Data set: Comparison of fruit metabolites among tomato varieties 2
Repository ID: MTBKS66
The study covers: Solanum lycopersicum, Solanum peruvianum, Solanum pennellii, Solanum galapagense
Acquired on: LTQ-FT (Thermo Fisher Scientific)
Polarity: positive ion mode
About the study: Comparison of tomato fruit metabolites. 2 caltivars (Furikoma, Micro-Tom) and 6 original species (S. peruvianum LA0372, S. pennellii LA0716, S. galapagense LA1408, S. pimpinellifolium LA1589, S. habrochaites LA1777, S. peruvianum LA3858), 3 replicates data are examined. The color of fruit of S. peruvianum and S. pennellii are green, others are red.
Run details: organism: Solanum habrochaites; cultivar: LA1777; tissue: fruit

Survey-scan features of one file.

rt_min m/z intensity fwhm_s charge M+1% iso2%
35.64 224.186 1.3e4 22 - - -
35.67 236.184 6.9e4 10 - - -
35.67 295.227 1.7e4 18 - - -
35.67 380.036 1.6e4 252 - - -
35.67 609.239 7.7e3 16 - - -
35.67 1124.645 5.3e3 16 - - -
35.71 251.164 3.9e4 14 - - -
35.71 330.264 1.3e4 16 - - -
35.71 612.209 9.5e3 42 - - -
35.71 1118.687 8.6e3 72 1 74 -
35.71 235.185 6.4e3 14 - - -
35.74 215.847 9.4e3 14 - - -
35.77 917.475 1.4e4 26 - - -
35.77 539.629 1.3e4 26 - - -
35.77 1495.766 1.1e4 16 - - -
35.77 1139.614 5.9e3 18 - - -
35.81 142.098 2.8e4 14 - - -
35.81 541.275 1.3e4 22 - - -
35.84 235.179 5.4e4 22 - - -
35.84 811.402 1.3e4 18 - - -
35.84 379.043 7.4e3 38 - - -
35.91 539.617 1.3e4 26 - - -
35.91 224.186 1.2e4 18 - - -
35.91 250.210 7.5e3 14 - - -
35.91 380.043 6.5e3 16 - - -
35.94 381.036 3.1e4 46 - - -
35.94 730.539 9.4e3 8 - - -
35.94 609.311 6.9e3 43 - - -
35.97 518.317 1.4e4 12 - - -
35.97 1118.689 1.0e4 10 - - -
35.97 343.267 8.7e3 28 - - -
35.97 376.023 7.2e3 54 - - -
36.00 382.030 1.9e4 37 - - -
36.00 239.212 1.5e4 67 - - -
36.00 266.230 7.1e3 22 - - -
36.03 236.184 8.6e4 27 - - -
36.03 142.098 3.2e4 28 - - -
36.03 810.434 1.5e4 32 - - -
36.03 812.420 1.3e4 47 - - -
36.03 359.751 1.2e4 36 - - -
36.03 611.276 7.0e3 18 - - -
36.07 309.998 2.1e4 42 - - -
36.07 546.278 1.0e4 12 - - -
36.07 758.587 6.1e3 18 - - -
36.10 610.213 7.0e3 17 - - -
36.13 249.206 3.9e4 34 - - -
36.17 309.998 2.3e4 70 - - -
36.23 235.178 3.8e4 9 - - -
36.23 253.086 3.1e4 36 - - -
36.23 704.415 1.5e4 14 - - -
36.23 1120.732 1.3e4 86 - - -
36.23 811.898 9.2e3 19 - - -
36.28 468.309 3.0e4 10 - - -
36.31 610.304 8.0e3 94 - - -
36.34 818.413 1.8e4 118 - - -
36.37 308.001 1.7e4 7 - - -
36.37 835.515 8.8e3 37 - - -
36.37 760.575 8.7e3 11 - - -
36.40 239.201 3.6e4 7 - - -
36.40 730.539 9.4e3 14 - - -
36.46 811.403 1.3e4 12 - - -
36.49 545.944 1.3e4 21 - - -
36.49 224.185 9.0e3 14 - - -
36.52 539.618 1.3e4 33 - - -
36.56 379.039 8.3e4 22 - - -
36.56 381.036 2.6e4 12 - - -
36.56 758.551 1.5e4 12 - - -
36.56 359.751 1.3e4 31 - - -
36.59 539.608 1.1e4 17 - - -
36.59 1139.613 7.4e3 14 - - -
36.63 266.230 6.0e3 20 - - -
36.66 518.325 5.5e4 12 1 30 -
36.66 810.398 4.3e4 148 - - -
36.66 249.206 3.8e4 24 - - -
36.66 518.317 1.3e4 8 - - -
36.69 541.275 1.2e4 39 - - -
36.69 215.849 1.1e4 22 - - -
36.69 540.956 9.4e3 34 - - -
36.72 381.036 2.7e4 45 - - -
36.72 198.185 1.0e4 35 - - -
36.75 449.254 1.3e4 10 - - -
36.79 308.001 2.2e4 47 - - -
36.79 470.357 1.5e4 107 - - -
36.82 266.233 4.3e4 20 - - -
36.86 469.347 1.2e4 39 - - -
36.89 540.621 1.1e4 120 - - -
36.89 269.813 9.9e3 34 - - -
36.89 377.046 8.9e3 21 - - -
36.89 540.628 6.1e3 16 - - -
36.92 236.184 7.9e4 8 - - -
36.92 649.359 2.2e4 8 - - -
36.92 545.944 1.0e4 28 - - -
36.96 142.098 2.7e4 25 - - -
36.96 253.086 2.5e4 49 - - -
36.96 730.539 1.0e4 34 - - -
36.96 1119.691 7.6e3 49 - - -
36.96 1139.619 7.0e3 16 - - -
36.96 759.557 6.4e3 31 - - -
37.02 810.900 3.1e4 139 - - -
37.02 469.348 8.9e3 17 - - -
37.06 329.005 8.5e3 10 - - -
37.09 1124.647 1.0e4 34 - - -
37.09 783.574 9.4e3 19 - - -
37.09 207.159 9.0e3 95 - - -
37.12 478.287 4.6e4 11 - - -
37.12 353.269 4.1e4 7 - - -
37.12 249.206 3.6e4 60 - - -
37.12 681.386 2.7e4 11 - - -
37.12 716.422 1.4e4 13 - - -
37.12 839.517 1.3e4 26 - - -
37.12 143.118 1.0e4 43 - - -
37.12 609.312 8.1e3 43 - - -
37.15 835.516 9.4e3 89 - - -
37.18 897.486 5.0e4 9 1 34 -
37.18 541.282 3.9e4 199 - - -
37.18 1102.822 1.8e4 15 - - -
37.18 874.556 1.0e4 9 - - -
37.18 380.042 8.6e3 34 - - -
37.21 879.475 2.4e4 9 - - -
37.21 142.098 2.3e4 8 - - -
37.21 758.587 8.5e3 41 - - -
37.21 609.241 7.8e3 76 - - -
37.21 271.188 7.8e3 8 - - -
37.24 266.233 3.9e4 13 - - -
37.24 818.414 1.7e4 95 2 87 -
37.24 757.558 1.7e4 17 - - -
37.24 755.423 1.4e4 11 - - -
37.24 239.212 1.4e4 39 - - -
37.24 1102.571 1.3e4 15 - - -
37.24 610.212 1.1e4 19 - - -
37.24 786.584 6.4e3 48 - - -
37.27 308.001 1.7e4 10 - - -
37.31 1119.728 2.9e4 203 - - -
37.31 540.939 1.5e4 85 - - -
37.31 1139.615 8.6e3 35 - - -
37.34 599.410 4.2e4 11 1 42 -
37.34 295.227 2.1e4 5 - - -
37.34 470.357 1.5e4 20 - - -
37.34 143.118 1.3e4 29 - - -
37.34 311.995 9.0e3 24 - - -
37.37 266.233 3.6e4 7 - - -
37.37 382.030 2.0e4 159 - - -
37.37 309.998 1.9e4 15 - - -
37.37 1141.659 1.1e4 21 - - -
37.37 810.449 8.1e3 44 - - -
37.37 236.178 7.1e3 41 - - -
37.40 236.184 8.5e4 54 - - -
37.40 284.331 3.5e4 7 - - -
37.40 810.884 1.7e4 20 - - -
37.40 308.001 1.6e4 8 - - -
37.40 811.402 1.4e4 15 - - -
37.40 198.185 1.2e4 44 - - -
37.43 810.435 1.6e4 292 - - -
37.46 609.310 7.0e3 33 - - -
37.50 381.036 2.7e4 12 - - -
37.50 377.038 1.2e4 39 - - -
37.50 378.020 6.7e3 38 - - -
37.53 541.282 3.7e4 25 - - -
37.53 249.207 3.5e4 12 - - -
37.53 142.098 2.8e4 12 - - -
37.53 269.808 1.1e4 16 - - -
37.53 761.590 1.0e4 27 - - -
37.53 757.558 8.6e3 10 - - -
37.53 1119.695 5.3e3 12 - - -
37.56 470.357 1.8e4 14 - - -
37.56 541.616 1.3e4 18 - - -
37.56 1120.731 1.1e4 50 - - -
37.56 1101.734 7.8e3 16 - - -
37.56 540.629 4.9e3 18 - - -
37.60 760.574 6.2e3 22 - - -
37.63 266.233 3.7e4 23 - - -
37.63 288.253 2.7e4 8 - - -
37.63 540.604 2.0e4 205 - - -
37.63 308.001 1.8e4 20 - - -
37.63 359.745 1.2e4 24 - - -
37.67 607.266 1.9e4 29 - - -
37.67 539.614 1.2e4 27 - - -
37.67 540.956 8.4e3 20 - - -
37.67 1140.619 6.4e3 25 - - -
37.70 756.556 2.1e4 64 - - -
37.70 376.306 1.2e4 19 - - -
37.70 539.624 1.2e4 31 - - -
37.70 143.118 1.1e4 9 - - -
37.70 1253.532 7.6e3 17 - - -
37.70 236.177 6.0e3 17 - - -
37.73 253.086 2.1e4 15 - - -
37.73 848.557 1.2e4 23 - - -
37.73 271.188 9.0e3 19 - - -
37.76 1141.665 1.1e4 17 - - -
37.79 309.998 2.4e4 39 - - -
37.79 810.936 1.4e4 21 - - -
37.79 1123.643 1.3e4 66 - - -
37.79 610.213 9.9e3 38 - - -
37.79 235.185 7.5e3 13 - - -
37.82 478.287 3.4e4 11 - - -
37.82 142.098 2.9e4 15 - - -
37.82 545.945 1.2e4 21 - - -
37.82 864.563 1.1e4 9 - - -
37.82 376.049 6.6e3 9 - - -
37.85 478.300 1.3e4 7 - - -
